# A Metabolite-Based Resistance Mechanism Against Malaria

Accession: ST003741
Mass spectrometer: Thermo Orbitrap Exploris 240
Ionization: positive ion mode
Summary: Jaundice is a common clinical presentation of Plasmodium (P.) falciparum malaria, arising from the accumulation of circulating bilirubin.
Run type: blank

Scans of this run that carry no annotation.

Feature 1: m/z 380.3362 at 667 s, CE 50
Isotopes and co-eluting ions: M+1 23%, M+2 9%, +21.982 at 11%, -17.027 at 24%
mz,intensity
190.0165,100
227.0493,93
57.9421,90
312.6783,90

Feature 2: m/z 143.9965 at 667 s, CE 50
mz,intensity
72.0807,100
123.3547,19
47.6050,16

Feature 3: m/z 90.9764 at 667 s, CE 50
mz,intensity
48.5516,100
46.1866,89
40.2986,86

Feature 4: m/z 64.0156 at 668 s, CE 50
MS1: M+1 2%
mz,intensity
45.6490,100

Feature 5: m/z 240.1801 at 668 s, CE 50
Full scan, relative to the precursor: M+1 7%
mz,intensity
156.5262,100
76.2160,97
144.1594,94
53.8346,89
60.0842,89

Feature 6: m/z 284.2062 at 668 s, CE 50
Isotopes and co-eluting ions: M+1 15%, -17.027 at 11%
mz,intensity
149.4250,100
109.2491,88
68.8420,79
91.6163,79
221.6937,75
53.5225,75

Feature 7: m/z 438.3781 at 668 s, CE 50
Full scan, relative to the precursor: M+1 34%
mz,intensity
120.6249,100
121.4856,90
208.0873,84
250.1147,78
53.6025,74

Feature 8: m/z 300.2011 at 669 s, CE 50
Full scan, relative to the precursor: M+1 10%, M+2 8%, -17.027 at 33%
mz,intensity
66.7762,100
95.0108,99
97.6036,96
182.3220,87
80.1700,84

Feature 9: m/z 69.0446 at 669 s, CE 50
mz,intensity
69.0447,100
60.9281,12
56.8360,11
64.4717,11
63.4186,11

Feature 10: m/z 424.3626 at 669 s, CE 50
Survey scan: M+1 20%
mz,intensity
60.4436,100
51.0846,97
259.8626,79

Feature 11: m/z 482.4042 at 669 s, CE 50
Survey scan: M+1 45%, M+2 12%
mz,intensity
128.4097,100
173.1920,97
94.7668,93
69.4312,93
103.2197,92
84.2386,89
105.2437,87
51.4362,85
56.3491,85

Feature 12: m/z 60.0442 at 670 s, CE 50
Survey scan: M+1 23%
mz,intensity
60.0443,100
43.0178,39
42.0338,3

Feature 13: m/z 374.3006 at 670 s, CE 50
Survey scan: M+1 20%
mz,intensity
207.5401,100
347.0881,85

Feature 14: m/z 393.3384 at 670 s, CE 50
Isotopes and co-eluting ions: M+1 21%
mz,intensity
322.2531,100
212.9744,26
253.0187,24
54.9012,21

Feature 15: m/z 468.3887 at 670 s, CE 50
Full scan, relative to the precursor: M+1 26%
mz,intensity
454.4840,100
144.0825,94
85.2932,89
56.8255,84
67.3959,81

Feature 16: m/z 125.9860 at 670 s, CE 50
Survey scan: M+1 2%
mz,intensity
41.5369,100
98.4454,96
56.0050,87
40.6579,84
54.4248,71

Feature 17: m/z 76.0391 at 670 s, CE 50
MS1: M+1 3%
mz,intensity
76.0395,100
46.8010,81
46.4580,74

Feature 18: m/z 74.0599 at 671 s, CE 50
mz,intensity
46.0650,100
74.0604,7

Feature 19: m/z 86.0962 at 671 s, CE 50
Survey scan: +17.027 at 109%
mz,intensity
86.0965,100
62.7940,34

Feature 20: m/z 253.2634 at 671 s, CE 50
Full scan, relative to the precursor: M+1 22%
mz,intensity
253.2637,100
192.2677,41
141.2028,37
56.4519,36

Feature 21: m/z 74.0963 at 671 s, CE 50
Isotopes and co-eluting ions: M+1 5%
mz,intensity
74.0963,100
46.0650,10

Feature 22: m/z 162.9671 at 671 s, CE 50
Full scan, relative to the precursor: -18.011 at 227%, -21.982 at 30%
mz,intensity
66.2304,100
54.4382,94
122.4434,92
92.3782,91
55.4037,90
114.8430,82
86.9230,81
89.9982,79

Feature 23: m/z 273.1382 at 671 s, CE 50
mz,intensity
180.0801,100
273.1358,94
52.9879,75
79.8856,72
80.8698,70

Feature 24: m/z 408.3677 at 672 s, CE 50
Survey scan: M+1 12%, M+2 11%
mz,intensity
72.6353,100
128.1591,86
50.8527,83

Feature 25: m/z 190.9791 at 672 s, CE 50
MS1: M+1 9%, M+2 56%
mz,intensity
94.2126,100
95.8185,78
136.9470,75
64.8158,72
146.8829,68
49.8307,66
101.3681,65
57.6354,64
113.3306,64
102.7730,59

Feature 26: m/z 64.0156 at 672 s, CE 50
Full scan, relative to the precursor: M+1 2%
mz,intensity
58.4866,100

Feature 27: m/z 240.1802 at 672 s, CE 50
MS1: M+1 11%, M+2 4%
mz,intensity
51.6900,100
82.5062,99
202.5183,97
52.7854,94
67.6304,86

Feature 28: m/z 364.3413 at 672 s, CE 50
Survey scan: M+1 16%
mz,intensity
210.7743,100
247.9784,99
73.0428,96
253.2933,91
198.8437,90

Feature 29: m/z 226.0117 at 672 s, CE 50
mz,intensity
61.2626,100
66.3594,80

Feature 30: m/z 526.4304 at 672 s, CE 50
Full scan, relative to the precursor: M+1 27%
mz,intensity
524.0269,100
199.4940,98
148.3642,97
451.1177,94
